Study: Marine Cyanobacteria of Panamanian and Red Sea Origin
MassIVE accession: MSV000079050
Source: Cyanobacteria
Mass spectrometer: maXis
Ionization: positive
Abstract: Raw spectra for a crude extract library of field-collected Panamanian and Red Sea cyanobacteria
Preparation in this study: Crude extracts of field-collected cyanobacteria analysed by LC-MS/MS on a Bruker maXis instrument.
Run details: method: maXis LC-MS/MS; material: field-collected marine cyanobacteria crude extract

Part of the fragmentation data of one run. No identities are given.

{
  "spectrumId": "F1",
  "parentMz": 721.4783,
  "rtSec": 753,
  "mz_array": [221.083, 239.084, 249.072, 265.075, 267.086, 285.098, 292.211, 352.231, 354.248, 511.263, 718.468, 718.506, 719.471, 721.482],
  "intensity_array": [195, 131, 275, 135, 293, 183, 126, 194, 189, 183, 175, 140, 602, 999]
}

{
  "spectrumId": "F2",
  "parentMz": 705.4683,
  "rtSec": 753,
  "mz_array": [106.075, 265.274, 375.185, 451.259, 536.421, 627.454, 628.457, 629.460, 645.460, 659.481, 701.503, 702.506, 703.509, 705.467],
  "intensity_array": [63, 72, 80, 90, 65, 381, 224, 92, 92, 124, 97, 146, 158, 999]
}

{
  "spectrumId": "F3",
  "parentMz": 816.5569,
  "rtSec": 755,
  "mz_array": [259.101, 277.107, 287.090, 305.101, 323.112, 362.160, 591.497, 592.495, 704.433, 759.501, 760.506, 813.559, 814.552, 816.557],
  "intensity_array": [304, 243, 284, 437, 873, 200, 270, 220, 223, 410, 246, 620, 508, 999]
}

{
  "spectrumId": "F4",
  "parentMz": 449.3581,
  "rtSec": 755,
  "mz_array": [149.022, 150.030, 204.038, 447.395, 449.358],
  "intensity_array": [108, 56, 86, 80, 999]
}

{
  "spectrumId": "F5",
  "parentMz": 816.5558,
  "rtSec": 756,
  "mz_array": [259.095, 277.109, 287.091, 305.102, 323.112, 379.177, 647.372, 700.486, 756.530, 757.552, 759.498, 813.560, 814.550, 816.558],
  "intensity_array": [140, 148, 126, 348, 573, 161, 149, 123, 152, 142, 167, 355, 222, 999]
}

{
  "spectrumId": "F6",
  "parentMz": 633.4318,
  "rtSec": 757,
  "mz_array": [119.084, 196.072, 209.119, 409.184, 411.201, 449.254, 465.233, 521.298, 522.300, 523.319, 524.312, 577.345, 631.446, 633.431],
  "intensity_array": [55, 40, 48, 108, 65, 88, 47, 115, 49, 110, 95, 41, 121, 999]
}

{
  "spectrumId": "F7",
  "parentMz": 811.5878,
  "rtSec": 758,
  "mz_array": [146.117, 274.141, 305.100, 323.108, 362.155, 408.242, 497.312, 644.416, 704.424, 737.520, 756.537, 808.552, 809.525, 811.587],
  "intensity_array": [482, 262, 265, 262, 470, 244, 494, 280, 511, 247, 306, 399, 312, 999]
}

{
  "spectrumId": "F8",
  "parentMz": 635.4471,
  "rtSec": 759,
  "mz_array": [195.137, 207.123, 353.228, 393.186, 409.184, 411.192, 521.310, 522.307, 523.323, 524.334, 593.333, 632.453, 633.430, 635.446],
  "intensity_array": [30, 28, 34, 48, 54, 33, 33, 61, 130, 78, 33, 68, 443, 999]
}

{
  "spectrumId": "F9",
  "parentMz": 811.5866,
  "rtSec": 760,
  "mz_array": [184.072, 208.100, 259.103, 298.147, 313.272, 334.169, 360.152, 362.161, 497.307, 535.262, 756.530, 809.512, 809.648, 811.586],
  "intensity_array": [248, 211, 187, 178, 215, 185, 402, 225, 279, 227, 215, 515, 180, 999]
}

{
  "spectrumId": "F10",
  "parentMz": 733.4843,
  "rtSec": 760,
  "mz_array": [189.091, 207.102, 233.080, 235.095, 279.085, 297.096, 561.338, 562.341, 621.361, 673.464, 674.466, 730.521, 731.525, 733.483],
  "intensity_array": [41, 51, 44, 84, 153, 98, 98, 34, 68, 118, 50, 57, 47, 999]
}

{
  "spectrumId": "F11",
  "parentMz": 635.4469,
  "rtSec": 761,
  "mz_array": [137.099, 220.121, 353.220, 393.181, 409.184, 411.193, 453.309, 522.307, 523.331, 524.325, 591.422, 633.338, 633.427, 635.448],
  "intensity_array": [57, 46, 63, 71, 58, 59, 46, 77, 132, 102, 47, 46, 554, 999]
}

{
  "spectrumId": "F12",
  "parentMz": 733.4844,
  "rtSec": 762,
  "mz_array": [207.101, 235.096, 261.075, 279.086, 280.088, 297.098, 449.216, 561.338, 562.342, 621.358, 673.461, 730.524, 731.526, 733.487],
  "intensity_array": [95, 76, 68, 213, 71, 56, 45, 69, 65, 59, 144, 122, 54, 999]
}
